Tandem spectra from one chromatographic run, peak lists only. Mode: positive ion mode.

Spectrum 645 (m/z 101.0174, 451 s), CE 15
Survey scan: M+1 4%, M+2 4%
101.0174 100

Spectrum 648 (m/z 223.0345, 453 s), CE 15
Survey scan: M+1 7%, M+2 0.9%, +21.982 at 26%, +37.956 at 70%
101.9487 61
112.1153 49
119.0501 85
123.0639 61
136.0772 54
160.1239 59
162.0646 54
164.9839 56
170.1155 59
179.0465 39
182.0965 51
188.0723 100
205.0421 39
209.1767 95

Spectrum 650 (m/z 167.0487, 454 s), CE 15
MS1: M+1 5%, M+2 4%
100.0346 19
108.0125 100
115.9928 25
118.9961 27
123.0568 33
125.0749 52
126.0210 72
126.9770 22
127.0248 51
135.0556 30
143.0408 48
150.0205 53
158.1505 30
164.8077 25

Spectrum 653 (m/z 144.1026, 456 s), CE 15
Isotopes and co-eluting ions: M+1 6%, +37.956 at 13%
102.0598 89
108.8506 27
140.0896 23
144.1002 100

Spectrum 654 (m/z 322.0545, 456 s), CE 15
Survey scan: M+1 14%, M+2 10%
125.8319 43
126.0575 40
152.9633 44
156.0453 40
168.0794 55
186.2173 47
189.0331 68
202.0767 64
211.1393 40
236.0740 44
248.9942 53
266.0151 40
281.0515 100
294.2940 44

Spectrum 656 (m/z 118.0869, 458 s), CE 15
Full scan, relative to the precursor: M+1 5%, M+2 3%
100.0880 11
101.0851 14
102.0654 13
102.9797 12
115.9176 19
118.0841 100

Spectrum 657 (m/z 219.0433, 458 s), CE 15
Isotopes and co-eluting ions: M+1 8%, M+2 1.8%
104.1048 100
104.1093 74
105.1086 29
110.0724 32
159.0665 29
164.0560 28
177.0608 38
178.0711 52
179.0836 43
180.0909 43
185.0709 23
188.0435 24
191.0480 44
192.0361 25

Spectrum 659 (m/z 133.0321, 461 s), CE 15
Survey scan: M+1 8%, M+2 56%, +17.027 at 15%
110.0338 62
119.0363 92
125.3452 100

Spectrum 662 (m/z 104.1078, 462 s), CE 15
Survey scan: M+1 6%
102.5166 3
104.1070 100

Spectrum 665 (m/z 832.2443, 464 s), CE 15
147.0672 23
184.0737 27
207.0332 24
221.0840 56
266.9967 42
281.0506 69
282.0476 11
283.0506 14
326.9693 15
341.0219 18
355.0683 100
356.0753 11
415.0316 11
429.0852 10

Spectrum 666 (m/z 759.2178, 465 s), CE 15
184.0747 92
221.0873 25
222.0862 34
281.0485 100
282.0500 41
283.0444 21
326.9642 16
341.0164 34
342.0188 39
355.0690 13
356.0684 21
415.0334 27
416.0338 34
429.0880 15

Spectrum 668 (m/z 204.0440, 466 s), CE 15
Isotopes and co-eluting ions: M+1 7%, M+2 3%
101.0175 100
102.0210 6
162.0904 6
177.1187 5
192.1371 13
193.1478 9

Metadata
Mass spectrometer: Waters SYNAPT G2-S
